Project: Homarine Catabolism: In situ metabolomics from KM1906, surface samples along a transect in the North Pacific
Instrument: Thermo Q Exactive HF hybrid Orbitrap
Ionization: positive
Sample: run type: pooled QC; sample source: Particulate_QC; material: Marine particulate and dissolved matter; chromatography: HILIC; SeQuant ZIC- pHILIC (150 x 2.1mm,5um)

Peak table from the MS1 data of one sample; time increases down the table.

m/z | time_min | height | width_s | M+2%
170.060 | 4.49 | 5.0e4 | 17 | -
405.135 | 4.50 | 3.2e4 | 32 | -
332.186 | 4.52 | 4.5e4 | 26 | -
270.109 | 4.55 | 2.3e5 | 29 | -
568.128 | 4.55 | 7.0e4 | 22 | -
523.070 | 4.55 | 4.4e4 | 26 | -
186.185 | 4.55 | 4.1e4 | 29 | -
479.192 | 4.56 | 7.7e4 | 25 | -
269.248 | 4.56 | 3.5e4 | 26 | -
437.346 | 4.56 | 3.1e4 | 9 | -
141.047 | 4.58 | 1.8e5 | 12 | -
77.039 | 4.58 | 3.4e4 | 138 | -
202.107 | 4.59 | 1.2e5 | 25 | -
564.146 | 4.59 | 7.9e4 | 25 | -
177.033 | 4.59 | 6.6e4 | 18 | -
288.290 | 4.59 | 5.2e4 | 18 | -
272.092 | 4.61 | 1.0e5 | 24 | -
188.038 | 4.61 | 8.4e4 | 21 | -
372.078 | 4.61 | 6.9e4 | 25 | -
209.013 | 4.61 | 6.9e4 | 292 | -
119.090 | 4.61 | 4.7e4 | 58 | -
356.280 | 4.61 | 3.2e4 | 11 | -
141.047 | 4.63 | 1.8e5 | 16 | -
124.043 | 4.63 | 1.3e5 | 4 | -
576.138 | 4.63 | 4.4e4 | 28 | -
107.967 | 4.63 | 3.5e4 | 22 | -
232.154 | 4.64 | 7.0e4 | 36 | -
432.388 | 4.64 | 3.5e4 | 176 | -
128.954 | 4.64 | 3.2e4 | 52 | -
104.107 | 4.66 | 3.5e4 | 26 | -
67.042 | 4.67 | 4.4e4 | 60 | -
87.056 | 4.67 | 4.4e4 | 28 | -
84.045 | 4.69 | 3.2e4 | 14 | -
170.154 | 4.69 | 3.1e4 | 35 | -
184.064 | 4.70 | 5.0e4 | 44 | -
160.097 | 4.70 | 3.0e4 | 49 | -
227.318 | 4.72 | 3.9e4 | 5 | -
226.160 | 4.72 | 3.2e4 | 36 | -
134.090 | 4.73 | 8.7e4 | 38 | -
590.064 | 4.73 | 5.6e4 | 18 | -
182.109 | 4.73 | 4.8e4 | 30 | -
87.092 | 4.75 | 2.0e5 | 171 | -
135.097 | 4.75 | 9.0e4 | 15 | -
227.212 | 4.75 | 4.8e4 | 188 | -
325.176 | 4.75 | 4.0e4 | 38 | -
354.337 | 4.75 | 3.2e4 | 18 | -
242.223 | 4.76 | 4.0e4 | 91 | -
396.916 | 4.76 | 4.0e4 | 12 | -
182.081 | 4.76 | 3.1e4 | 27 | -
200.049 | 4.78 | 5.6e4 | 47 | -
653.140 | 4.78 | 4.9e4 | 16 | -
237.091 | 4.78 | 3.1e4 | 27 | -
119.036 | 4.79 | 1.0e5 | 23 | -
95.050 | 4.79 | 4.4e4 | 27 | -
297.041 | 4.79 | 4.1e4 | 18 | -
96.045 | 4.81 | 1.2e5 | 20 | -
133.084 | 4.81 | 4.5e4 | 30 | -
227.314 | 4.81 | 4.0e4 | 42 | -
159.031 | 4.81 | 3.8e4 | 50 | -
229.073 | 4.81 | 3.5e4 | 4 | -
276.156 | 4.81 | 3.1e4 | 46 | -
279.159 | 4.82 | 6.6e4 | 188 | -
195.081 | 4.82 | 3.4e4 | 23 | -
212.212 | 4.82 | 3.2e4 | 39 | -
82.538 | 4.84 | 5.1e4 | 19 | -
444.096 | 4.84 | 3.9e4 | 19 | -
116.127 | 4.84 | 3.3e4 | 45 | -
521.097 | 4.85 | 7.2e4 | 14 | -
202.144 | 4.85 | 3.9e4 | 133 | -
318.112 | 4.85 | 3.4e4 | 22 | -
291.105 | 4.85 | 3.1e4 | 51 | -
180.096 | 4.87 | 4.8e4 | 30 | -
230.175 | 4.87 | 3.2e4 | 7 | -
397.166 | 4.87 | 3.1e4 | 30 | -
184.074 | 4.89 | 6.1e4 | 31 | -
151.092 | 4.89 | 3.7e4 | 56 | -
400.888 | 4.89 | 3.4e4 | 21 | -
197.129 | 4.89 | 3.2e4 | 22 | -
135.097 | 4.93 | 9.9e4 | 24 | -
198.080 | 4.93 | 7.1e4 | 17 | -
329.280 | 4.93 | 5.1e4 | 78 | -
330.060 | 4.93 | 3.7e4 | 38 | -
94.546 | 4.98 | 8.1e4 | 8 | -
314.145 | 4.98 | 6.7e4 | 32 | -
178.123 | 5.01 | 3.3e4 | 78 | -
174.113 | 5.03 | 9.5e4 | 30 | -
208.170 | 5.03 | 3.6e4 | 44 | -
122.547 | 5.04 | 3.8e4 | 40 | -
172.170 | 5.04 | 3.2e4 | 39 | -
205.118 | 5.07 | 5.3e4 | 49 | -
142.052 | 5.07 | 3.1e4 | 48 | -
342.176 | 5.09 | 5.2e4 | 32 | -
198.128 | 5.09 | 4.2e4 | 43 | -
144.066 | 5.09 | 3.9e4 | 70 | -
294.206 | 5.10 | 4.2e4 | 24 | -
114.067 | 5.12 | 1.6e5 | 19 | -
319.100 | 5.12 | 4.8e4 | 25 | -
103.055 | 5.15 | 1.7e5 | 34 | -
416.067 | 5.15 | 5.7e4 | 26 | -
162.076 | 5.15 | 5.2e4 | 34 | -
532.011 | 5.15 | 3.1e4 | 29 | -
312.229 | 5.16 | 3.5e4 | 27 | -
127.125 | 5.16 | 3.2e4 | 26 | -
128.131 | 5.18 | 1.1e5 | 15 | -
167.090 | 5.20 | 2.1e5 | 36 | -
152.057 | 5.20 | 6.2e4 | 25 | -
253.118 | 5.21 | 4.6e4 | 60 | -
373.281 | 5.26 | 3.3e4 | 18 | -
144.077 | 5.27 | 3.3e4 | 32 | -
278.117 | 5.29 | 1.0e5 | 31 | -
143.083 | 5.29 | 9.4e4 | 5 | -
86.097 | 5.29 | 3.2e4 | 29 | -
174.137 | 5.33 | 2.1e5 | 30 | -
241.003 | 5.33 | 3.8e4 | 7 | -
77.039 | 5.33 | 3.7e4 | 45 | -
128.131 | 5.35 | 1.5e5 | 16 | -
125.091 | 5.35 | 7.7e4 | 164 | -
242.114 | 5.35 | 6.9e4 | 25 | -
255.145 | 5.35 | 3.8e4 | 24 | -
140.959 | 5.36 | 3.6e4 | 19 | -
127.073 | 5.38 | 7.5e4 | 19 | -
312.041 | 5.39 | 1.5e5 | 167 | -
248.170 | 5.39 | 9.5e4 | 168 | -
194.067 | 5.39 | 5.6e4 | 6 | -
100.025 | 5.39 | 5.1e4 | 52 | -
104.037 | 5.39 | 3.6e4 | 13 | -
258.207 | 5.41 | 4.9e4 | 29 | -
229.199 | 5.41 | 3.8e4 | 9 | -
425.267 | 5.41 | 3.4e4 | 10 | -
366.373 | 5.41 | 3.2e4 | 53 | -
475.298 | 5.42 | 4.1e4 | 79 | -
251.991 | 5.44 | 1.1e5 | 238 | -
176.035 | 5.44 | 1.1e5 | 14 | -
360.181 | 5.44 | 6.4e4 | 62 | -
212.165 | 5.44 | 4.6e4 | 10 | -
100.040 | 5.44 | 3.5e4 | 8 | -
91.030 | 5.46 | 1.4e5 | 41 | -
257.117 | 5.46 | 8.8e4 | 17 | -
185.173 | 5.46 | 5.1e4 | 16 | -
230.059 | 5.46 | 4.8e4 | 20 | -
151.097 | 5.47 | 5.9e4 | 6 | -
357.099 | 5.47 | 5.7e4 | 16 | -
114.559 | 5.47 | 5.0e4 | 29 | -
201.018 | 5.47 | 4.1e4 | 22 | -
75.100 | 5.49 | 2.4e5 | 218 | -
166.098 | 5.49 | 1.6e5 | 294 | -
336.326 | 5.49 | 9.8e4 | 195 | -
189.114 | 5.49 | 8.0e4 | 16 | -
105.045 | 5.49 | 7.1e4 | 10 | -
170.118 | 5.49 | 5.4e4 | 14 | -
98.091 | 5.50 | 2.1e5 | 7 | -
343.296 | 5.50 | 9.4e4 | 78 | -
227.308 | 5.50 | 7.5e4 | 13 | -
119.061 | 5.52 | 1.8e5 | 6 | -
141.509 | 5.52 | 7.1e4 | 7 | -
156.991 | 5.52 | 5.7e4 | 16 | -
165.067 | 5.53 | 9.8e4 | 44 | -
290.269 | 5.53 | 6.8e4 | 177 | -
138.141 | 5.55 | 1.0e5 | 7 | -
141.162 | 5.55 | 1.0e5 | 10 | -
156.049 | 5.55 | 9.8e4 | 15 | -
155.057 | 5.56 | 9.5e4 | 21 | -
137.970 | 5.56 | 8.5e4 | 11 | -
161.096 | 5.56 | 7.3e4 | 289 | -
220.133 | 5.56 | 6.7e4 | 7 | -
140.986 | 5.58 | 6.2e4 | 13 | -
240.142 | 5.59 | 1.1e5 | 13 | -
93.041 | 5.59 | 1.0e5 | 25 | -
94.546 | 5.59 | 9.1e4 | 15 | -
388.212 | 5.59 | 8.9e4 | 48 | -
102.034 | 5.59 | 8.9e4 | 18 | -
216.095 | 5.59 | 4.8e4 | 9 | -
78.035 | 5.61 | 1.8e5 | 20 | -
79.042 | 5.61 | 9.1e4 | 21 | -
399.109 | 5.61 | 8.0e4 | 24 | -
144.084 | 5.62 | 2.4e5 | 23 | -
91.042 | 5.62 | 1.0e5 | 12 | -
138.477 | 5.64 | 1.2e5 | 12 | -
96.077 | 5.64 | 1.0e5 | 16 | -
343.152 | 5.64 | 9.1e4 | 17 | -
175.025 | 5.65 | 1.9e5 | 14 | -
224.095 | 5.65 | 1.2e5 | 18 | -
96.045 | 5.67 | 2.3e5 | 28 | -
130.159 | 5.67 | 2.0e5 | 347 | -
137.635 | 5.67 | 2.0e5 | 11 | -
140.640 | 5.67 | 1.9e5 | 5 | -
138.477 | 5.67 | 1.8e5 | 4 | -
141.510 | 5.67 | 1.8e5 | 4 | -
358.201 | 5.67 | 1.7e5 | 23 | -
84.064 | 5.67 | 8.3e4 | 40 | -
246.145 | 5.69 | 1.6e5 | 49 | -
93.058 | 5.69 | 1.4e5 | 22 | -
219.080 | 5.70 | 1.8e5 | 15 | -
197.112 | 5.70 | 1.8e5 | 16 | -
227.306 | 5.70 | 1.4e5 | 11 | -
274.274 | 5.70 | 1.3e5 | 249 | -
159.149 | 5.70 | 9.8e4 | 36 | -
277.199 | 5.72 | 2.1e5 | 108 | -
143.081 | 5.72 | 2.1e5 | 24 | -
144.087 | 5.72 | 9.4e4 | 22 | -
125.090 | 5.72 | 8.3e4 | 66 | -
138.175 | 5.72 | 6.4e4 | 9 | -
102.092 | 5.73 | 1.9e5 | 54 | -
196.004 | 5.73 | 1.4e5 | 21 | -
93.041 | 5.73 | 6.9e4 | 78 | -
94.546 | 5.75 | 9.7e4 | 9 | -
178.986 | 5.75 | 7.8e4 | 18 | -
253.093 | 5.76 | 1.2e5 | 26 | -
112.076 | 5.78 | 8.3e4 | 62 | -
168.088 | 5.79 | 1.9e5 | 28 | -
142.123 | 5.79 | 5.8e4 | 12 | -
81.045 | 5.81 | 1.8e5 | 447 | -
138.141 | 5.81 | 9.8e4 | 12 | -
141.162 | 5.81 | 8.9e4 | 14 | -
122.097 | 5.81 | 7.8e4 | 12 | -
90.092 | 5.81 | 6.9e4 | 53 | -
271.274 | 5.81 | 6.1e4 | 64 | -
273.253 | 5.81 | 4.9e4 | 25 | -
436.342 | 5.82 | 1.1e5 | 38 | -
215.088 | 5.82 | 6.9e4 | 6 | -
424.264 | 5.84 | 9.2e4 | 276 | -
285.200 | 5.84 | 7.8e4 | 59 | -
124.025 | 5.84 | 4.3e4 | 9 | -
272.970 | 5.85 | 2.4e5 | 265 | -
89.108 | 5.85 | 9.1e4 | 41 | -
399.109 | 5.85 | 7.9e4 | 15 | -
227.308 | 5.85 | 7.6e4 | 9 | -
230.175 | 5.85 | 4.9e4 | 12 | -
221.084 | 5.87 | 6.6e4 | 18 | -
286.212 | 5.87 | 3.9e4 | 21 | -
198.185 | 5.88 | 5.2e4 | 17 | -
141.139 | 5.88 | 4.5e4 | 12 | -
243.207 | 5.88 | 4.4e4 | 9 | -
373.281 | 5.88 | 3.3e4 | 23 | -
143.154 | 5.90 | 4.4e4 | 84 | -
275.075 | 5.91 | 5.2e4 | 18 | -
391.961 | 5.91 | 5.0e4 | 56 | -
663.454 | 5.91 | 4.8e4 | 6 | -
227.212 | 5.91 | 4.3e4 | 63 | -
297.041 | 5.91 | 4.2e4 | 5 | -
302.305 | 5.91 | 3.2e4 | 26 | -
278.117 | 5.93 | 8.9e4 | 49 | -
336.326 | 5.93 | 8.3e4 | 64 | -
107.071 | 5.93 | 7.7e4 | 36 | -
245.194 | 5.93 | 4.1e4 | 34 | -
109.102 | 5.93 | 3.7e4 | 18 | -
219.047 | 5.93 | 3.3e4 | 20 | -
127.087 | 5.93 | 3.2e4 | 25 | -
261.243 | 5.93 | 3.2e4 | 13 | -
343.295 | 5.95 | 9.5e4 | 72 | -
708.512 | 5.95 | 7.2e4 | 55 | -
84.064 | 5.95 | 5.5e4 | 72 | -
189.114 | 5.95 | 5.5e4 | 14 | -
188.128 | 5.95 | 5.3e4 | 33 | -
258.206 | 5.95 | 4.8e4 | 35 | -
253.119 | 5.95 | 4.1e4 | 13 | -
396.916 | 5.95 | 3.9e4 | 40 | -
680.480 | 5.95 | 3.8e4 | 32 | -
66.035 | 5.95 | 3.8e4 | 30 | -
195.122 | 5.95 | 3.6e4 | 60 | -
241.003 | 5.95 | 3.6e4 | 14 | -
152.057 | 5.95 | 3.2e4 | 10 | -
313.143 | 5.96 | 1.4e5 | 407 | -
195.027 | 5.96 | 8.6e4 | 25 | -
220.133 | 5.96 | 8.2e4 | 77 | -
384.358 | 5.96 | 5.3e4 | 16 | -
520.355 | 5.96 | 3.2e4 | 18 | -
289.248 | 5.98 | 9.9e4 | 60 | -
339.088 | 5.99 | 3.8e4 | 13 | -
420.332 | 5.99 | 3.6e4 | 62 | -
324.217 | 5.99 | 3.5e4 | 24 | -
194.997 | 5.99 | 3.4e4 | 24 | -
218.139 | 6.02 | 9.5e4 | 30 | -
203.139 | 6.02 | 5.1e4 | 53 | -
96.081 | 6.04 | 2.4e5 | 168 | -
95.086 | 6.04 | 4.9e4 | 64 | -
343.150 | 6.05 | 1.9e5 | 44 | -
464.374 | 6.05 | 5.0e4 | 28 | -
97.017 | 6.05 | 3.7e4 | 27 | -
182.118 | 6.07 | 3.3e4 | 22 | -
590.064 | 6.07 | 3.1e4 | 28 | -
99.092 | 6.07 | 3.1e4 | 5 | -
227.183 | 6.08 | 4.0e4 | 59 | -
262.144 | 6.08 | 3.5e4 | 33 | -
208.170 | 6.12 | 3.6e4 | 62 | -
344.154 | 6.12 | 3.2e4 | 33 | -
256.165 | 6.12 | 3.2e4 | 50 | -
294.952 | 6.13 | 4.7e4 | 45 | -
158.165 | 6.15 | 3.6e4 | 7 | -
316.285 | 6.16 | 3.2e4 | 51 | -
366.373 | 6.18 | 3.2e4 | 41 | -
241.155 | 6.21 | 1.4e5 | 89 | -
193.134 | 6.24 | 3.4e4 | 54 | -
94.546 | 6.25 | 7.8e4 | 30 | -
186.113 | 6.25 | 7.6e4 | 30 | -
126.078 | 6.25 | 4.9e4 | 21 | -
128.954 | 6.25 | 3.0e4 | 45 | -
199.169 | 6.27 | 4.4e4 | 34 | -
227.102 | 6.30 | 3.4e4 | 43 | -
261.121 | 6.32 | 6.5e4 | 56 | -
192.123 | 6.33 | 1.7e5 | 29 | -
62.982 | 6.33 | 3.7e4 | 37 | -
139.018 | 6.38 | 1.8e5 | 17 | -
396.037 | 6.38 | 3.1e4 | 10 | -
188.092 | 6.39 | 1.1e5 | 21 | -
136.022 | 6.39 | 5.6e4 | 55 | -
96.056 | 6.41 | 4.4e4 | 20 | -
123.055 | 6.41 | 3.8e4 | 27 | -
107.061 | 6.43 | 4.0e4 | 17 | -
120.056 | 6.44 | 3.7e4 | 18 | -
227.201 | 6.44 | 3.3e4 | 37 | -
159.028 | 6.49 | 1.8e5 | 20 | -
230.248 | 6.49 | 9.0e4 | 80 | -
105.074 | 6.49 | 8.0e4 | 62 | -
157.170 | 6.50 | 3.7e4 | 58 | -
160.181 | 6.50 | 3.6e4 | 20 | -
155.081 | 6.52 | 1.1e5 | 24 | -
187.108 | 6.52 | 1.1e5 | 64 | -
234.185 | 6.52 | 3.9e4 | 60 | -
210.135 | 6.52 | 3.8e4 | 20 | -
368.098 | 6.52 | 3.4e4 | 53 | -
124.041 | 6.53 | 2.2e5 | 41 | -
138.043 | 6.53 | 9.5e4 | 23 | -
240.109 | 6.53 | 7.3e4 | 20 | -
241.059 | 6.53 | 3.9e4 | 58 | -
315.301 | 6.55 | 6.3e4 | 44 | -
95.069 | 6.55 | 3.5e4 | 21 | -
85.077 | 6.56 | 4.8e4 | 21 | -
113.054 | 6.58 | 2.2e5 | 6 | -
198.099 | 6.60 | 3.7e4 | 21 | -
183.101 | 6.60 | 3.1e4 | 22 | -
144.066 | 6.61 | 3.4e4 | 34 | -
364.136 | 6.63 | 7.5e4 | 15 | -
102.092 | 6.64 | 1.8e5 | 130 | -
99.056 | 6.66 | 7.6e4 | 26 | -
208.127 | 6.66 | 6.8e4 | 91 | -
245.095 | 6.66 | 4.6e4 | 67 | -
95.050 | 6.67 | 5.6e4 | 56 | -
324.217 | 6.69 | 3.5e4 | 16 | -
137.027 | 6.69 | 3.3e4 | 5 | -
94.546 | 6.70 | 1.0e5 | 5 | -
457.194 | 6.70 | 4.3e4 | 11 | -
147.080 | 6.70 | 3.2e4 | 53 | -
523.137 | 6.72 | 4.6e4 | 18 | -
478.079 | 6.73 | 5.9e4 | 16 | -
294.206 | 6.73 | 3.5e4 | 30 | -
224.128 | 6.75 | 4.8e4 | 21 | -
95.050 | 6.75 | 4.7e4 | 5 | -
314.147 | 6.75 | 4.0e4 | 24 | -
195.088 | 6.75 | 3.9e4 | 57 | -
170.970 | 6.76 | 1.1e5 | 51 | -
250.080 | 6.76 | 6.0e4 | 27 | -
204.079 | 6.76 | 4.6e4 | 16 | -
73.065 | 6.76 | 3.7e4 | 51 | -
94.041 | 6.78 | 6.2e4 | 39 | -
236.124 | 6.78 | 5.8e4 | 18 | -
148.097 | 6.78 | 4.3e4 | 38 | -
122.547 | 6.78 | 4.2e4 | 42 | -
97.065 | 6.78 | 3.2e4 | 28 | -
173.129 | 6.79 | 4.2e4 | 23 | -
101.071 | 6.79 | 3.9e4 | 42 | -
158.081 | 6.79 | 3.3e4 | 11 | -
211.108 | 6.79 | 3.1e4 | 14 | -
113.048 | 6.81 | 1.1e5 | 24 | -
145.985 | 6.81 | 3.7e4 | 43 | -
238.107 | 6.81 | 3.5e4 | 19 | -
84.081 | 6.81 | 3.4e4 | 53 | -
202.144 | 6.81 | 3.1e4 | 29 | -
104.037 | 6.81 | 3.1e4 | 13 | -
109.076 | 6.82 | 2.3e5 | 25 | -
359.265 | 6.82 | 4.8e4 | 42 | -
159.065 | 6.82 | 4.2e4 | 72 | -
88.051 | 6.82 | 3.1e4 | 31 | -
382.082 | 6.84 | 9.3e4 | 17 | -
387.271 | 6.84 | 5.3e4 | 19 | -
226.053 | 6.84 | 3.7e4 | 56 | -
94.546 | 6.85 | 1.3e5 | 17 | -
301.140 | 6.85 | 5.8e4 | 12 | -
112.095 | 6.85 | 3.6e4 | 55 | -
377.054 | 6.87 | 4.6e4 | 9 | -
196.064 | 6.87 | 3.6e4 | 16 | -
369.429 | 6.87 | 3.2e4 | 40 | -
77.039 | 6.87 | 3.0e4 | 33 | -
228.227 | 6.88 | 7.3e4 | 14 | -
98.091 | 6.88 | 6.6e4 | 7 | -
134.106 | 6.88 | 5.3e4 | 9 | -
170.118 | 6.88 | 4.9e4 | 57 | -
231.123 | 6.88 | 3.6e4 | 10 | -
162.076 | 6.88 | 3.2e4 | 27 | -
169.153 | 6.90 | 1.0e5 | 20 | -
112.062 | 6.91 | 1.6e5 | 19 | -
207.170 | 6.91 | 9.7e4 | 14 | -
219.170 | 6.91 | 6.7e4 | 8 | -
95.050 | 6.91 | 5.9e4 | 13 | -
120.056 | 6.91 | 4.8e4 | 13 | -
112.087 | 6.91 | 4.1e4 | 54 | -
153.074 | 6.91 | 4.1e4 | 38 | -
101.060 | 6.91 | 4.0e4 | 24 | -
335.113 | 6.93 | 2.1e5 | 18 | -
225.207 | 6.93 | 1.6e5 | 111 | -
